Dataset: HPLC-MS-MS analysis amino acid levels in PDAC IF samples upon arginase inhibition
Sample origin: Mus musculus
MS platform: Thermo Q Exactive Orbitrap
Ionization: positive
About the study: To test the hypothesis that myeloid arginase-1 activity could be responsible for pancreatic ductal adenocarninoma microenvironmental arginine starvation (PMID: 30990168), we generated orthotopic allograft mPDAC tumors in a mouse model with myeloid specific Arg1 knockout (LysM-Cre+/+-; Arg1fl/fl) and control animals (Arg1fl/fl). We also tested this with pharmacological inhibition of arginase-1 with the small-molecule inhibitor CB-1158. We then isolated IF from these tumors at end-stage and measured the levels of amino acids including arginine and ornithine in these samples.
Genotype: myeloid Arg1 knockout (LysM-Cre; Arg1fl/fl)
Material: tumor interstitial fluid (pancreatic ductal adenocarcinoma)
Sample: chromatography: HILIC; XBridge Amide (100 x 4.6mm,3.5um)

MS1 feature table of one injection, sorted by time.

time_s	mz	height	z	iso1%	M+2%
481	249.0943	8.3e4	-	-	-
481	174.1316	6.1e4	-	-	-
482	121.0872	7.3e5	-	-	-
482	157.0969	6.4e5	-	-	-
482	497.1272	3.0e5	-	-	-
482	163.1106	2.3e5	-	-	-
482	366.0983	1.3e5	-	-	-
482	201.1116	1.1e5	-	-	-
482	214.2525	9.4e4	-	-	-
482	127.0863	9.2e4	-	-	-
482	255.1002	8.0e4	-	-	-
482	76.0756	7.1e4	-	-	-
482	225.0715	7.0e4	-	-	-
484	201.9333	4.3e5	-	-	-
484	131.0892	3.2e5	-	-	-
484	160.0341	2.5e5	-	-	-
484	255.0645	2.1e5	-	-	-
484	149.0069	2.0e5	-	-	-
484	404.0553	1.7e5	-	-	-
484	394.0942	1.5e5	-	-	-
484	435.9876	1.3e5	-	-	-
484	261.0786	9.1e4	-	-	-
485	176.0082	3.3e5	-	-	-
485	388.0808	3.2e5	-	-	-
485	231.1332	2.1e5	-	-	-
485	116.6548	1.5e5	-	-	-
485	115.4904	1.5e5	-	-	-
485	74.0721	1.3e5	-	-	-
485	192.5753	1.2e5	-	-	-
485	173.0205	1.1e5	-	-	-
485	188.0703	1.0e5	-	-	-
485	230.1859	9.7e4	-	-	-
485	109.0757	9.4e4	-	-	-
485	228.0860	7.3e4	-	-	-
485	203.1832	5.2e4	-	-	-
487	269.0393	2.5e5	-	-	-
487	285.0130	2.3e5	-	-	-
487	140.1077	2.0e5	-	-	-
487	362.1199	1.9e5	-	-	-
487	116.0804	1.8e5	-	-	-
487	237.1471	1.7e5	-	-	-
487	142.0860	1.4e5	-	-	-
487	214.0383	1.4e5	-	-	-
487	112.0886	1.0e5	-	-	-
487	274.0592	7.6e4	-	-	-
487	191.9819	7.5e4	-	-	-
487	150.1123	7.4e4	-	-	-
487	127.1228	5.8e4	-	-	-
488	116.0847	4.5e5	-	-	-
488	127.0500	1.4e5	-	-	-
488	110.0600	1.1e5	-	-	-
488	140.0705	9.9e4	-	-	-
488	130.1588	7.1e4	-	-	-
488	186.1123	5.3e4	-	-	-
489	205.0679	6.7e5	-	-	-
489	80.9478	2.6e5	-	-	-
489	177.1343	1.1e5	-	-	-
489	143.1177	9.8e4	-	-	-
489	393.0654	9.5e4	-	-	-
489	275.1596	9.3e4	-	-	-
489	82.9447	8.2e4	-	-	-
489	399.0730	6.8e4	-	-	-
489	457.0193	6.8e4	-	-	-
489	164.0738	6.3e4	-	-	-
489	218.1384	6.2e4	-	-	-
489	175.0013	6.0e4	-	-	-
489	419.0634	4.9e4	-	-	-
491	355.1095	8.0e5	1	12	9
491	289.1436	6.5e5	-	-	-
491	497.1391	4.3e5	-	-	-
491	127.0322	3.8e5	-	-	-
491	231.0930	3.2e5	-	-	-
491	279.0381	3.0e5	-	-	-
491	196.0964	3.0e5	-	-	-
491	120.0805	2.5e5	-	-	-
491	377.0914	2.4e5	-	-	-
491	288.1483	2.3e5	-	-	-
491	224.0615	2.0e5	-	-	-
491	156.0418	1.9e5	-	-	-
491	279.0470	1.9e5	-	-	-
491	204.1337	1.6e5	-	-	-
491	262.0810	1.6e5	-	-	-
491	84.0807	1.5e5	-	-	-
491	140.0679	1.5e5	-	-	-
491	166.1071	1.4e5	-	-	-
491	297.1436	1.2e5	-	-	-
491	96.0442	1.1e5	-	-	-
491	339.0590	9.9e4	-	-	-
491	198.1486	9.1e4	-	-	-
491	207.0985	8.9e4	-	-	-
491	448.1044	8.7e4	-	-	-
491	318.1902	7.8e4	-	-	-
491	180.1015	7.3e4	-	-	-
491	432.1413	7.2e4	-	-	-
491	272.0452	5.6e4	-	-	-
491	206.1009	5.6e4	-	-	-
491	109.0631	5.4e4	-	-	-
491	208.1621	5.2e4	-	-	-
491	358.2688	4.9e4	-	-	-
492	104.1039	7.3e5	-	-	-
492	459.1832	5.4e5	-	-	-
492	481.1652	4.7e5	-	-	-
492	263.0734	2.8e5	-	-	-
492	246.1070	2.0e5	-	-	-
492	224.1252	1.9e5	-	-	-
492	259.0921	1.7e5	-	-	-
492	277.0888	1.2e5	-	-	-
492	253.0747	7.9e4	-	-	-
492	244.0788	6.8e4	-	-	-
492	206.0478	5.7e4	-	-	-
492	188.1015	5.2e4	-	-	-
492	407.0745	5.2e4	-	-	-
492	119.0832	4.7e4	-	-	-
494	60.0558	2.0e5	-	-	-
494	178.0402	9.6e4	-	-	-
494	106.0456	7.0e4	-	-	-
494	133.0972	6.2e4	-	-	-
494	65.0192	6.0e4	-	-	-
494	107.0742	5.7e4	-	-	-
494	190.1072	4.1e4	-	-	-
495	198.0969	3.5e5	-	-	-
495	141.0478	1.4e5	-	-	-
495	104.1366	5.3e4	-	-	-
495	109.0810	5.0e4	-	-	-
497	189.1230	9.1e5	-	-	-
497	203.0522	5.0e5	-	-	-
497	219.0261	4.6e5	-	-	-
497	211.1049	4.2e5	-	-	-
497	180.0862	3.2e5	-	-	-
497	215.1386	2.1e5	-	-	-
497	247.1395	1.8e5	-	-	-
497	293.0625	1.5e5	-	-	-
497	140.1179	1.2e5	-	-	-
497	320.0646	1.2e5	-	-	-
497	184.0899	1.1e5	-	-	-
497	227.1133	1.0e5	-	-	-
497	138.0547	9.8e4	-	-	-
497	346.3306	9.7e4	-	-	-
497	147.0775	9.7e4	-	-	-
497	290.0331	7.4e4	-	-	-
497	203.1022	7.2e4	-	-	-
497	228.9732	5.8e4	-	-	-
497	290.1468	5.6e4	-	-	-
498	131.1177	6.5e5	-	-	-
498	227.0789	5.0e5	-	-	-
498	129.1384	4.2e5	-	-	-
498	194.1172	3.5e5	-	-	-
498	176.1278	3.4e5	-	-	-
498	203.1387	3.0e5	-	-	-
498	469.0953	1.9e5	-	-	-
498	211.2729	1.7e5	-	-	-
498	104.1183	1.7e5	-	-	-
498	252.1437	1.4e5	-	-	-
498	163.0532	7.5e4	-	-	-
498	157.0605	7.4e4	-	-	-
498	285.2167	7.3e4	-	-	-
498	263.0611	6.9e4	-	-	-
498	150.0769	6.2e4	-	-	-
498	453.1215	6.1e4	-	-	-
498	190.1183	5.8e4	-	-	-
498	245.1063	5.1e4	-	-	-
500	160.0966	7.3e5	1	8	-
500	96.9217	3.1e5	-	-	-
500	112.8955	2.4e5	-	-	-
500	143.0813	2.3e5	-	-	-
500	89.1072	2.2e5	-	-	-
500	288.0741	1.2e5	-	-	-
500	180.0897	1.1e5	-	-	-
500	262.2010	9.4e4	-	-	-
500	98.9188	8.7e4	-	-	-
500	241.0081	7.1e4	-	-	-
500	82.0262	4.3e4	-	-	-
500	159.0762	4.1e4	-	-	-
501	158.1649	7.9e5	1	8	-
501	120.1016	4.3e5	-	-	-
501	164.1278	3.1e5	-	-	-
501	161.0917	3.0e5	-	-	-
501	174.0330	1.5e5	-	-	-
501	227.1385	1.1e5	-	-	-
501	311.1235	7.0e4	-	-	-
501	114.8927	6.7e4	-	-	-
501	180.9782	4.8e4	-	-	-
502	213.0631	7.4e5	-	-	-
502	104.9921	7.3e5	-	-	-
502	215.2226	3.8e5	-	-	-
502	245.1857	3.2e5	-	-	-
502	197.0893	3.1e5	-	-	-
502	247.1284	3.0e5	-	-	-
502	124.0867	2.9e5	-	-	-
502	431.1398	2.7e5	-	-	-
502	148.0425	1.9e5	-	-	-
502	104.1190	1.7e5	-	-	-
502	102.0912	1.4e5	-	-	-
502	191.1388	1.2e5	-	-	-
502	230.1576	1.1e5	-	-	-
502	237.9787	9.7e4	-	-	-
502	112.1120	8.7e4	-	-	-
502	138.9380	8.1e4	-	-	-
502	217.1180	7.4e4	-	-	-
502	406.1800	7.3e4	-	-	-
